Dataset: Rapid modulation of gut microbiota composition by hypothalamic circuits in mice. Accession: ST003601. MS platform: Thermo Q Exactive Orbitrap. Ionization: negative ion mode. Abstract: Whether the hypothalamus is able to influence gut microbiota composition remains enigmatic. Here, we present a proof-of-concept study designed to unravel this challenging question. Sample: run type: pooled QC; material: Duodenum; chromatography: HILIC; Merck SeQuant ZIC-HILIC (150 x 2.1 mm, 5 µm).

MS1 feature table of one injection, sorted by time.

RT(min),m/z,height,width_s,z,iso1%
2.43,538.3197,3.3e5,20,1,34
2.43,495.2232,3.0e5,13,-,-
2.43,115.0007,3.0e5,13,-,-
2.43,540.3354,3.0e5,13,1,41
2.43,450.1977,2.9e5,13,-,-
2.43,223.0577,2.6e5,13,-,-
2.43,244.9439,2.3e5,13,-,-
2.43,136.8644,2.1e5,49,-,-
2.43,115.0084,2.1e5,16,-,-
2.43,793.5051,2.0e5,16,-,-
2.43,376.1799,2.0e5,16,-,-
2.43,403.1545,1.8e5,13,-,-
2.43,417.2142,1.7e5,13,-,-
2.43,79.9565,1.6e5,13,-,-
2.43,357.1782,1.5e5,20,-,-
2.43,795.5186,1.1e5,16,-,-
2.43,229.0098,9.8e4,62,-,-
2.43,162.8952,8.2e4,26,-,-
2.43,121.0308,5.8e4,82,-,-
2.43,205.0722,4.6e4,36,-,-
2.48,203.0205,3.0e5,13,-,-
2.48,271.0045,2.6e5,20,-,-
2.48,463.1545,1.9e5,13,-,-
2.48,293.0514,1.1e5,26,-,-
2.48,158.9921,4.0e4,36,-,-
2.54,379.1393,7.0e5,13,-,-
2.54,445.2080,1.7e5,16,-,-
2.54,286.0416,9.7e4,42,-,-
2.54,579.3905,9.2e4,13,-,-
2.54,360.1238,7.9e4,23,-,-
2.54,272.1137,5.9e4,13,-,-
2.54,157.0153,4.6e4,36,-,-
2.54,192.0676,3.8e4,46,-,-
2.54,154.0271,3.3e4,36,-,-
2.60,237.0805,7.7e5,13,1,9
2.60,554.3166,6.9e5,16,1,29
2.60,145.0518,6.0e5,13,-,-
2.60,771.5204,6.0e5,13,1,36
2.60,190.0189,5.9e5,10,-,-
2.60,367.0133,5.3e5,16,-,-
2.60,262.0025,4.9e5,16,-,-
2.60,401.2045,4.8e5,20,-,-
2.60,254.0154,4.5e5,46,1,20
2.60,83.0255,4.2e5,56,-,-
2.60,130.9312,4.1e5,13,-,-
2.60,199.0200,4.1e5,10,-,-
2.60,207.0516,4.0e5,13,-,-
2.60,142.0521,3.2e5,20,-,-
2.60,84.0096,3.2e5,13,-,-
2.60,259.0223,3.1e5,29,-,-
2.60,144.9246,2.8e5,156,-,-
2.60,165.0237,2.7e5,13,-,-
2.60,427.1975,2.5e5,16,1,36
2.60,105.0205,2.3e5,20,-,-
2.60,224.0415,2.3e5,10,-,-
2.60,492.2425,2.3e5,16,1,32
2.60,529.2833,2.0e5,13,-,-
2.60,251.0596,2.0e5,16,-,-
2.60,139.0049,1.9e5,16,-,-
2.60,437.1812,1.9e5,20,-,-
2.60,82.9466,1.7e5,16,-,-
2.60,221.0307,1.7e5,29,-,-
2.60,181.0187,1.7e5,20,-,-
2.60,89.0280,1.6e5,46,-,-
2.60,545.2779,1.6e5,10,-,-
2.60,723.4992,1.6e5,10,-,-
2.60,91.9906,1.5e5,16,-,-
2.60,145.0631,1.4e5,16,-,-
2.60,144.0677,1.4e5,16,-,-
2.60,183.0053,1.4e5,33,-,-
2.60,408.1337,1.3e5,13,-,-
2.60,128.0189,1.3e5,16,-,-
2.60,403.1979,1.2e5,16,-,-
2.60,237.0257,1.2e5,49,-,-
2.60,102.0207,1.2e5,36,-,-
2.60,84.9437,1.0e5,16,-,-
2.60,441.2138,1.0e5,13,-,-
2.60,386.1650,9.5e4,23,-,-
2.60,144.9930,9.5e4,59,-,-
2.60,114.0209,9.4e4,36,-,-
2.60,325.1845,9.0e4,23,-,-
2.60,552.2982,8.6e4,23,-,-
2.60,261.0191,8.5e4,33,-,-
2.60,316.1517,7.7e4,20,-,-
2.60,63.9926,7.0e4,29,-,-
2.60,177.0236,6.9e4,33,-,-
2.60,152.9970,6.1e4,101,-,-
2.60,137.0256,5.8e4,49,-,-
2.60,138.9720,5.3e4,39,-,-
2.60,391.2699,5.1e4,39,-,-
2.60,158.0106,5.1e4,46,-,-
2.60,171.0787,4.6e4,39,-,-
2.60,173.0830,4.2e4,42,-,-
2.65,223.0499,7.7e5,10,-,-
2.65,168.0677,7.6e5,10,-,-
2.65,169.0517,6.1e5,49,-,-
2.65,193.0512,5.5e5,13,-,-
2.65,223.0650,5.0e5,13,-,-
2.65,250.0681,4.4e5,10,-,-
2.65,246.9920,4.2e5,13,-,-
2.65,245.9843,3.8e5,16,-,-
2.65,206.9974,3.7e5,13,-,-
2.65,154.9998,3.6e5,13,-,-
2.65,225.0466,3.3e5,10,-,-
2.65,352.1222,3.2e5,16,-,-
2.65,202.0729,2.9e5,13,-,-
2.65,390.1595,2.6e5,16,-,-
2.65,647.3448,2.5e5,13,1,36
2.65,499.2728,2.4e5,23,-,-
2.65,513.2523,2.4e5,23,-,-
2.65,510.2901,2.3e5,16,-,-
2.65,265.1478,1.4e5,13,-,-
2.65,163.0413,1.4e5,13,-,-
2.65,727.5306,1.3e5,16,-,-
2.65,118.9054,1.2e5,72,-,-
2.65,137.0369,1.1e5,29,-,-
2.65,156.0063,9.5e4,33,-,-
2.65,124.0715,8.6e4,23,-,-
2.65,661.3605,7.9e4,16,-,-
2.65,140.0366,7.0e4,98,-,-
2.65,339.2006,6.7e4,16,-,-
2.65,609.3664,6.1e4,23,-,-
2.65,310.9322,5.7e4,26,-,-
2.65,165.0205,5.5e4,26,-,-
2.65,136.0164,5.4e4,39,-,-
2.65,92.9755,5.0e4,42,-,-
2.70,182.9828,3.8e5,39,-,-
2.70,135.0325,2.5e5,56,-,-
2.70,431.1926,1.3e5,19,-,-
2.70,183.0014,1.1e5,19,-,-
2.70,471.2426,1.1e5,13,-,-
2.70,496.2354,1.0e5,26,-,-
2.76,419.2291,3.1e5,16,-,-
2.76,179.0030,3.0e5,26,-,-
2.76,308.0987,2.6e5,13,1,21
2.76,188.0572,1.9e5,13,-,-
2.76,128.0317,1.7e5,13,-,-
2.76,244.0465,1.3e5,13,-,-
2.76,187.0259,9.9e4,19,-,-
2.76,156.0677,3.6e4,26,-,-
2.81,190.0729,7.4e5,13,-,-
2.81,134.0505,5.4e5,16,-,-
2.81,164.0132,4.9e5,16,-,-
2.81,261.0072,4.3e5,19,-,-
2.81,414.1996,2.7e5,13,-,-
2.81,507.2232,2.1e5,13,-,-
2.81,138.0572,2.0e5,19,-,-
2.81,166.0102,1.9e5,13,-,-
2.81,191.0319,1.8e5,13,-,-
2.81,174.0418,1.2e5,19,-,-
2.81,699.4992,1.1e5,19,1,41
2.81,129.0336,1.0e5,16,-,-
2.81,162.8403,9.7e4,26,-,-
2.81,160.8431,9.2e4,39,-,-
2.81,312.0312,8.2e4,13,-,-
2.81,386.1922,5.6e4,33,-,-
2.81,358.1620,5.2e4,13,-,-
2.81,164.8372,4.7e4,16,-,-
2.87,344.0400,6.8e5,16,-,-
2.87,215.1041,6.4e5,13,-,-
2.87,328.1880,4.7e5,16,1,27
2.87,175.0258,4.4e5,13,-,-
2.87,443.1924,3.1e5,16,-,-
2.87,321.0949,2.8e5,19,-,-
2.87,336.1487,1.9e5,13,-,-
2.87,320.1175,1.6e5,29,-,-
2.87,401.1821,1.5e5,20,-,-
2.87,429.1771,1.4e5,23,1,23
2.87,276.0546,1.1e5,13,-,-
2.87,289.0864,9.3e4,13,-,-
2.87,487.2365,8.6e4,13,-,-
2.87,318.1020,6.2e4,23,-,-
2.87,332.1177,5.9e4,19,-,-
2.87,335.0232,5.7e4,13,-,-
2.87,115.9220,4.7e4,81,-,-
2.87,194.9896,2.9e4,29,-,-
2.87,212.9999,2.6e4,39,-,-
2.92,278.1067,3.4e5,16,-,-
2.92,509.2748,1.7e5,16,-,-
2.92,201.0888,5.1e4,39,-,-
2.92,188.0107,3.0e4,16,-,-
2.97,159.0310,4.9e5,13,-,-
2.97,160.0412,1.9e5,26,-,-
2.97,165.0237,1.8e5,20,-,-
2.97,133.9930,1.7e5,16,-,-
2.97,197.9906,1.5e5,16,-,-
2.97,273.1089,1.4e5,13,-,-
2.97,136.0528,5.7e4,72,-,-
2.97,228.9009,3.4e4,26,-,-
3.03,91.0013,5.8e5,36,-,-
3.03,162.0572,5.2e5,13,-,-
3.03,359.0112,4.0e5,10,-,-
3.03,303.0027,2.8e5,16,-,-
3.03,79.9577,1.9e5,16,-,-
3.03,193.0362,1.8e5,20,-,-
3.03,441.1763,1.0e5,23,-,-
3.03,317.0187,8.6e4,13,-,-
3.03,610.2748,5.3e4,13,-,-
3.03,151.9999,5.1e4,16,-,-
3.03,556.2966,4.5e4,13,-,-
